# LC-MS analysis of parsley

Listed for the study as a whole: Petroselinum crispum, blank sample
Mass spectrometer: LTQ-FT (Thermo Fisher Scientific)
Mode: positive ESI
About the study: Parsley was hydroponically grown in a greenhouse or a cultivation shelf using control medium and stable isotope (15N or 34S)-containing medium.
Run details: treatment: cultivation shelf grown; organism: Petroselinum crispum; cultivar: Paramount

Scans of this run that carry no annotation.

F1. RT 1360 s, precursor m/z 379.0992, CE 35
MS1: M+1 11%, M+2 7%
[216.0686,39], [231.8942,335], [233.0772,127], [234.1198,72], [245.1142,27], [247.1481,126], [248.0466,25], [251.1097,1000], [261.9504,28], [277.9616,67], [279.2303,74], [279.9579,96], [292.1639,28], [293.3267,28], [305.2897,53], [315.9565,166], [331.0449,33], [334.0202,490], [335.3447,63], [336.1477,270], [361.0769,49], [362.1044,110]

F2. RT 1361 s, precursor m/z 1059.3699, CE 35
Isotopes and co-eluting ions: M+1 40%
[487.1870,1000]

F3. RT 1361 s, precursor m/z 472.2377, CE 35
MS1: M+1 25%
[264.0235,789], [264.9943,1000], [286.2502,139], [295.3563,179], [296.1463,162], [303.2021,124], [311.2346,174], [325.2232,239], [339.2365,141], [339.9738,234], [343.1928,186], [346.3208,280], [353.2473,269], [369.8407,224], [395.2929,600], [396.1352,352], [397.0843,197], [402.7568,326], [405.9511,123], [427.0979,437], [452.9628,138], [455.1906,586]

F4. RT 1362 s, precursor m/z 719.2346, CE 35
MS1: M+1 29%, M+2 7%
[323.1986,205], [369.2238,527], [379.2164,948], [395.0710,189], [396.1759,156], [483.4172,172], [490.3141,924], [515.3441,283], [526.9326,382], [553.3296,156], [572.3025,425], [621.3630,1000], [639.8873,313], [701.1883,571]

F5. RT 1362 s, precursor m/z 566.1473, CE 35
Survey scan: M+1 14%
[226.1189,220], [254.9382,244], [318.9725,159], [342.0599,223], [357.7716,150], [373.8937,203], [379.3486,327], [395.2230,455], [396.0266,291], [432.8088,291], [433.9135,653], [467.9534,393], [477.0801,468], [485.2785,397], [503.8505,222], [520.1213,384], [521.6771,1000], [522.5033,213], [539.0462,225], [542.5798,392], [548.0970,474], [549.4822,287]

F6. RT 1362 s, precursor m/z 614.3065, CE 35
[355.2277,915], [356.0506,948], [357.4185,167], [395.2220,136], [406.0471,293], [434.2417,192], [444.0863,88], [456.2015,125], [466.3004,256], [482.2893,414], [484.0252,189], [485.2133,802], [494.0376,301], [504.4100,268], [510.1359,353], [527.0288,73], [549.9623,368], [552.2162,413], [559.3465,1000], [568.1869,174], [596.3350,906]

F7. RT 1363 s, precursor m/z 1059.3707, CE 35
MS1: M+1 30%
[662.4688,795], [1013.0187,1000]

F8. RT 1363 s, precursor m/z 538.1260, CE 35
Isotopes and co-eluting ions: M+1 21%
[231.0089,65], [306.0680,102], [317.1310,57], [334.1280,1000], [368.0245,77], [395.2068,95], [409.1591,771], [471.8597,24], [520.2347,138]

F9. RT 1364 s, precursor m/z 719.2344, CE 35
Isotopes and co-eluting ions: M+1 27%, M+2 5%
[245.1709,364], [359.1016,261], [379.0898,960], [395.2023,499], [511.2016,466], [514.1382,342], [553.2090,384], [586.2216,604], [587.1272,1000], [614.5362,623], [674.0090,446]

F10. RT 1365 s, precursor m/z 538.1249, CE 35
[231.0823,60], [306.1301,105], [317.0200,43], [334.0425,1000], [368.0914,67], [395.1856,92], [409.1754,626], [471.9634,31], [520.2046,122]

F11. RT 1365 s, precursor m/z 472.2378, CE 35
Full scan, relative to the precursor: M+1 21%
[264.1139,121], [265.1358,81], [278.9895,21], [294.8875,57], [296.0934,31], [325.0981,28], [340.6536,48], [344.3276,28], [368.4288,1000], [369.1882,252], [383.2101,26], [395.1336,108], [396.1486,76], [396.8763,55], [406.0743,20], [427.1989,100]

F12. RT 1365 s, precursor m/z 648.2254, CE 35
[284.2452,306], [321.0663,366], [383.2324,346], [396.3088,183], [439.0373,1000], [471.9608,112], [478.0856,257], [586.2147,134], [603.3171,250], [630.4882,406]

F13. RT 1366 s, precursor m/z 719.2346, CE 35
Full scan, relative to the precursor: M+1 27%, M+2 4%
[289.0047,431], [313.3221,313], [355.0757,45], [393.2323,237], [395.4705,73], [430.1714,410], [474.3026,183], [527.2584,1000], [586.9396,165], [621.3159,119], [642.0746,74], [655.5869,132], [701.5957,68]

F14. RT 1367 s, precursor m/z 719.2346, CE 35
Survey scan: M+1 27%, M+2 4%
[431.3447,207], [533.1944,201], [550.4424,1000], [559.4375,542], [591.5793,845], [601.1776,516], [631.3316,301], [646.1076,281], [703.2379,180]

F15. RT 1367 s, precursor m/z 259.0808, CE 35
[96.9734,73], [99.9543,37], [114.9766,77], [127.0318,29], [129.0989,59], [130.1089,51], [144.9511,74], [145.9307,1000], [158.9790,110], [168.9895,70], [179.0432,60], [185.0200,59], [192.9929,48], [198.0308,29], [199.0521,64], [213.0386,515], [217.0509,95], [217.9009,698], [223.0313,74], [229.1031,55], [241.1256,480], [243.0746,36]

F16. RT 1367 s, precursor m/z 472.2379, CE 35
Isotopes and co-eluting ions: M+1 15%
[259.9183,33], [264.0913,212], [265.2665,207], [279.7244,27], [295.0627,52], [296.1858,31], [323.0411,56], [325.1606,68], [339.6663,39], [346.1714,45], [360.9964,29], [368.3270,1000], [369.0953,625], [395.1580,235], [396.0915,85], [397.1406,131], [407.0321,31], [409.1303,57], [426.7307,83], [427.4485,157], [455.2646,49], [456.4200,44]

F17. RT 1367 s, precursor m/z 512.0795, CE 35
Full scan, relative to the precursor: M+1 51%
[365.1474,21], [379.1643,41], [395.0776,1000], [495.1699,24]

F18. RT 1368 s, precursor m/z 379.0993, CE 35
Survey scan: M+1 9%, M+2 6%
[221.2297,62], [230.9284,50], [232.2028,61], [243.0959,88], [247.1560,1000], [274.2466,120], [275.0634,62], [275.8651,120], [277.1596,74], [279.0714,225], [288.0524,94], [289.1999,47], [290.1570,183], [294.9812,99], [317.0989,88], [325.0330,168], [332.0897,92], [334.2876,70], [338.2023,360], [343.0136,102], [361.0515,798], [362.9520,112]

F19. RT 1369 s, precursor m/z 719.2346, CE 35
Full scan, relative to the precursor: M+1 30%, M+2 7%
[364.9869,322], [379.3081,152], [415.2072,390], [541.4983,67], [559.1616,667], [572.4461,452], [622.7050,136], [636.8731,93], [675.7415,441], [703.1909,1000]

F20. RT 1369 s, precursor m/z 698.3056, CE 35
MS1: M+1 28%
[360.2906,256], [511.4194,21], [530.2344,1000], [535.0840,24], [565.8137,35], [567.4218,32], [581.9492,58], [611.1545,57], [653.7358,27], [673.9257,45]

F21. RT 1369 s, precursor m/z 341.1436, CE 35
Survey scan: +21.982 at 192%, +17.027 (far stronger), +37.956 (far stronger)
[123.0953,58], [144.8971,201], [162.9776,58], [170.9839,52], [178.9243,110], [185.0829,70], [209.0490,1000], [228.2054,171], [237.1096,688], [241.0277,53], [251.1104,52], [278.9346,100], [295.1236,187], [296.2737,83], [297.1375,146], [300.2426,70], [306.9796,81], [309.7778,103], [311.1593,53], [313.3250,273], [317.9451,241], [323.0736,450]

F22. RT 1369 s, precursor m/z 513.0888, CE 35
[379.2268,29], [395.0557,1000]

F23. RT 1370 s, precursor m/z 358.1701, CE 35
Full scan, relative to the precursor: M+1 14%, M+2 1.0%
[114.9276,69], [132.9408,22], [150.0177,28], [151.0569,37], [179.0434,35], [208.8146,159], [225.9529,27], [240.9807,22], [258.7251,435], [276.8049,23], [294.2885,277], [294.9604,1000], [340.7107,571]

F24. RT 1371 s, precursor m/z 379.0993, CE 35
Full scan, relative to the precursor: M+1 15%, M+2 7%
[145.8366,156], [180.9470,880], [184.8949,122], [200.1020,220], [217.2428,354], [231.1483,239], [247.2353,785], [249.2586,216], [261.1737,409], [275.3458,210], [276.1741,186], [290.0579,221], [302.0958,161], [307.1013,198], [311.8181,171], [313.7891,232], [319.2782,252], [320.3929,145], [331.0534,161], [332.3373,453], [343.2205,179], [361.2629,1000]

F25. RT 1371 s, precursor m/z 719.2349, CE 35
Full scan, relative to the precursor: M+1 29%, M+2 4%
[393.9636,668], [453.5071,609], [495.1444,297], [499.1638,846], [549.9597,1000], [555.2817,396], [660.9792,465], [667.3597,201]

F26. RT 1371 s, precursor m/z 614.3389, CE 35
[208.9856,40], [323.9123,34], [347.2219,42], [355.0948,337], [356.2242,591], [394.7010,109], [425.9451,88], [465.0779,73], [482.0789,265], [484.1924,573], [485.1758,1000], [522.0237,144], [524.9561,152], [526.1380,132], [527.7329,51], [539.0667,83], [547.3557,101], [550.1107,105], [568.3330,57], [594.1982,29], [595.5351,47], [596.2974,91]

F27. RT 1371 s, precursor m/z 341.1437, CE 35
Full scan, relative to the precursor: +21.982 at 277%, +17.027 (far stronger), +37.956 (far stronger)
[116.1128,123], [163.0240,149], [176.0509,131], [179.0692,82], [199.0014,60], [209.1532,1000], [211.9116,54], [214.1468,127], [220.2053,273], [241.2127,134], [249.9508,220], [258.8129,75], [277.2082,70], [294.9362,294], [297.2086,108], [310.9135,85], [317.3748,108], [320.7236,58], [323.0731,369], [323.9642,162], [325.3120,76], [332.1516,90]

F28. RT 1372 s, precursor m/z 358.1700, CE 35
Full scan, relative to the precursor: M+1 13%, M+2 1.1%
[114.8888,75], [132.8301,22], [149.9538,33], [151.0975,35], [162.8505,31], [178.9057,52], [208.8026,185], [226.0437,41], [240.9751,21], [258.1570,106], [258.8246,342], [276.9957,25], [294.9951,1000], [340.7590,608]

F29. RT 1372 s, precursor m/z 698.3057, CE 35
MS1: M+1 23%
[229.1008,888], [357.8821,410], [361.8544,401], [432.1635,340], [494.2276,214], [536.3334,560], [613.8214,700], [626.2910,1000], [629.7443,156], [637.4232,315], [652.1724,315], [654.2910,122], [665.7852,199]

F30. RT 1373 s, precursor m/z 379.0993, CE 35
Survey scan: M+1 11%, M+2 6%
[166.1749,109], [180.8825,248], [246.9986,1000], [261.0479,142], [272.0800,176], [276.9776,98], [278.9567,130], [287.1044,49], [288.9710,81], [319.0489,108], [323.3152,85], [330.9870,118], [333.2005,128], [334.3743,51], [342.3859,67], [345.1379,123], [348.2041,95], [360.0533,241], [361.1442,360], [361.8717,108], [362.9719,53], [364.1210,401]
